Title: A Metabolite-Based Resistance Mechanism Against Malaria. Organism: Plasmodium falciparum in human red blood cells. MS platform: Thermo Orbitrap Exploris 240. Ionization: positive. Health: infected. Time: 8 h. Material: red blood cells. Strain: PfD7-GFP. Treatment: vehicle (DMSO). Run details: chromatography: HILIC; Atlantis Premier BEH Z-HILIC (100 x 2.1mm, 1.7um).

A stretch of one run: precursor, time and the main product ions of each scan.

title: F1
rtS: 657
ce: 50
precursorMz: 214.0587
mz: [202.682]
RelativeIntensity: [999]

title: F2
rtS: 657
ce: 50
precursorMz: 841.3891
mz: [104.156, 110.071, 129.102, 638.889]
RelativeIntensity: [309, 999, 508, 340]

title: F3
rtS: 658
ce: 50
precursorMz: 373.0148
mz: [73.620, 93.006, 102.792, 115.842, 181.972, 258.582]
RelativeIntensity: [677, 550, 583, 580, 999, 615]

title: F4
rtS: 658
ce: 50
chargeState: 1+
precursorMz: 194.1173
mz: [58.065, 107.049, 135.044, 194.118]
RelativeIntensity: [237, 216, 999, 450]

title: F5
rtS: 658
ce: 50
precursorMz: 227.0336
mz: [102.092, 140.002, 148.119, 152.634]
RelativeIntensity: [554, 999, 548, 526]

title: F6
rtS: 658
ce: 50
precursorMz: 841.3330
mz: [411.754, 412.008, 423.398, 449.263, 461.490, 473.827, 478.617, 569.362, 700.241, 719.545, 755.180, 756.283, 762.163, 780.445]
RelativeIntensity: [858, 814, 751, 779, 999, 856, 986, 821, 894, 797, 867, 806, 782, 827]

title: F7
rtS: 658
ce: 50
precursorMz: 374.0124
mz: [201.912, 305.220, 369.288]
RelativeIntensity: [999, 961, 910]

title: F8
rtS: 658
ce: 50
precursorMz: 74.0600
mz: [46.065]
RelativeIntensity: [999]

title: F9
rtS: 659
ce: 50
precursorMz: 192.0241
mz: [44.206, 44.580, 57.871, 62.982, 155.407, 160.294, 174.014, 192.025]
RelativeIntensity: [409, 526, 477, 874, 579, 507, 745, 999]

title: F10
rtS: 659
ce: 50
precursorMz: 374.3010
mz: [83.734, 94.755, 110.567, 141.129, 177.670]
RelativeIntensity: [656, 746, 999, 748, 687]

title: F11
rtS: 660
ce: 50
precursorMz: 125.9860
mz: [42.022, 63.511, 82.819, 108.044, 115.893]
RelativeIntensity: [769, 775, 833, 999, 856]

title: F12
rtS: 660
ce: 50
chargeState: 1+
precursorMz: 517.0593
mz: [94.210, 95.111, 101.482, 103.272, 107.621, 124.265, 203.491, 228.429, 241.969, 280.010]
RelativeIntensity: [715, 644, 724, 621, 599, 627, 605, 809, 673, 999]

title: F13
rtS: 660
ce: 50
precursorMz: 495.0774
mz: [63.228, 63.869, 69.486, 94.273, 215.205, 240.019, 284.445, 362.928]
RelativeIntensity: [515, 434, 492, 639, 533, 999, 508, 567]

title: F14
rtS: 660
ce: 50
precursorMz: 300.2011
mz: [80.165, 104.599, 115.199]
RelativeIntensity: [999, 972, 950]

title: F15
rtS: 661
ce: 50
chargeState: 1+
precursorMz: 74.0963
mz: [46.065, 74.096]
RelativeIntensity: [101, 999]

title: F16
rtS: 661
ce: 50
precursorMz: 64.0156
mz: [50.799, 53.921, 56.637]
RelativeIntensity: [983, 982, 999]

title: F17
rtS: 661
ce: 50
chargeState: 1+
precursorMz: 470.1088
mz: [75.964, 88.135, 94.941, 133.228]
RelativeIntensity: [968, 871, 950, 999]

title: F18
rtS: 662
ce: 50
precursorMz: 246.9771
mz: [61.270, 64.752, 73.440, 90.874, 110.310, 144.993]
RelativeIntensity: [877, 927, 745, 999, 779, 935]

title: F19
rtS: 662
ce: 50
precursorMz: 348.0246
mz: [97.028, 135.983, 136.062, 300.952]
RelativeIntensity: [90, 38, 999, 41]

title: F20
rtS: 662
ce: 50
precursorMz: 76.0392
mz: [52.587, 62.500]
RelativeIntensity: [999, 873]

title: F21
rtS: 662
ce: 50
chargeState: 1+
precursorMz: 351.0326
mz: [85.028, 116.001, 159.990, 189.793, 315.013]
RelativeIntensity: [999, 557, 775, 328, 433]

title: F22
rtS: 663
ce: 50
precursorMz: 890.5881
mz: [1103.393, 1759.345, 3041.289]
RelativeIntensity: [999, 959, 993]

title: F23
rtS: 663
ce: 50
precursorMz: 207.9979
mz: [48.088, 67.693]
RelativeIntensity: [999, 926]

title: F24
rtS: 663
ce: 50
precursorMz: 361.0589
mz: [60.990, 166.162, 177.138, 179.966, 214.007, 252.257]
RelativeIntensity: [446, 487, 544, 461, 999, 454]

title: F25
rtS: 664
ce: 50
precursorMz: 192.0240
mz: [45.528, 62.982, 107.398]
RelativeIntensity: [728, 999, 864]

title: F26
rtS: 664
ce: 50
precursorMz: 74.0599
mz: [46.065]
RelativeIntensity: [999]

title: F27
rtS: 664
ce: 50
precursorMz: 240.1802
mz: [62.237, 62.981, 74.733, 213.661]
RelativeIntensity: [862, 810, 812, 999]

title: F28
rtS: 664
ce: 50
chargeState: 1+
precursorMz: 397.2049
mz: [64.097, 84.416, 110.551, 156.437, 158.344, 176.091, 397.203]
RelativeIntensity: [810, 865, 824, 912, 784, 800, 999]

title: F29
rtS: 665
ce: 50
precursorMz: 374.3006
mz: [59.823, 93.314, 124.614, 133.045, 171.508, 260.380, 276.932]
RelativeIntensity: [793, 836, 870, 820, 942, 999, 863]

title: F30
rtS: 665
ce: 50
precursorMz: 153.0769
mz: [88.058, 94.696, 116.330, 123.008]
RelativeIntensity: [999, 243, 264, 256]

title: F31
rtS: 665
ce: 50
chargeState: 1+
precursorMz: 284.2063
mz: [71.505, 73.709, 147.607, 254.191]
RelativeIntensity: [780, 813, 999, 866]

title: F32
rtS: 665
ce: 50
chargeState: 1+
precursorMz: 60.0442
mz: [42.034, 43.018, 51.677, 60.044]
RelativeIntensity: [19, 349, 11, 999]

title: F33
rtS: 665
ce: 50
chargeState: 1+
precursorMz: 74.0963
mz: [46.065, 74.096]
RelativeIntensity: [99, 999]

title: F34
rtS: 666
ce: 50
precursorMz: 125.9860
mz: [49.771, 50.125, 60.320, 100.358, 108.044]
RelativeIntensity: [559, 532, 512, 655, 999]

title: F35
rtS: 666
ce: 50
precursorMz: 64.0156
mz: [43.708, 51.805, 57.769]
RelativeIntensity: [954, 926, 999]

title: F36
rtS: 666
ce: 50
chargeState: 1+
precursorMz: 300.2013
mz: [51.019, 89.060, 104.069, 176.046, 244.748, 253.079]
RelativeIntensity: [779, 999, 779, 928, 810, 792]

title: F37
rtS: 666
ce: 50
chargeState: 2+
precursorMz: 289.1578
mz: [68.956, 70.065, 80.029, 164.275, 183.700, 217.991, 365.424, 473.046]
RelativeIntensity: [213, 999, 216, 217, 195, 237, 209, 196]

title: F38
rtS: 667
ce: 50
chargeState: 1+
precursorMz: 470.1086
mz: [61.609, 65.275, 74.917, 76.862, 157.777, 178.429, 242.606, 357.825, 439.310]
RelativeIntensity: [841, 999, 772, 831, 819, 832, 765, 821, 878]

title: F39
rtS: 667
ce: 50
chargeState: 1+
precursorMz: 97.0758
mz: [53.158, 97.076]
RelativeIntensity: [85, 999]

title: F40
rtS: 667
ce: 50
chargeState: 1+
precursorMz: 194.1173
mz: [58.065, 96.006, 107.049, 135.044, 194.118]
RelativeIntensity: [260, 70, 233, 999, 588]
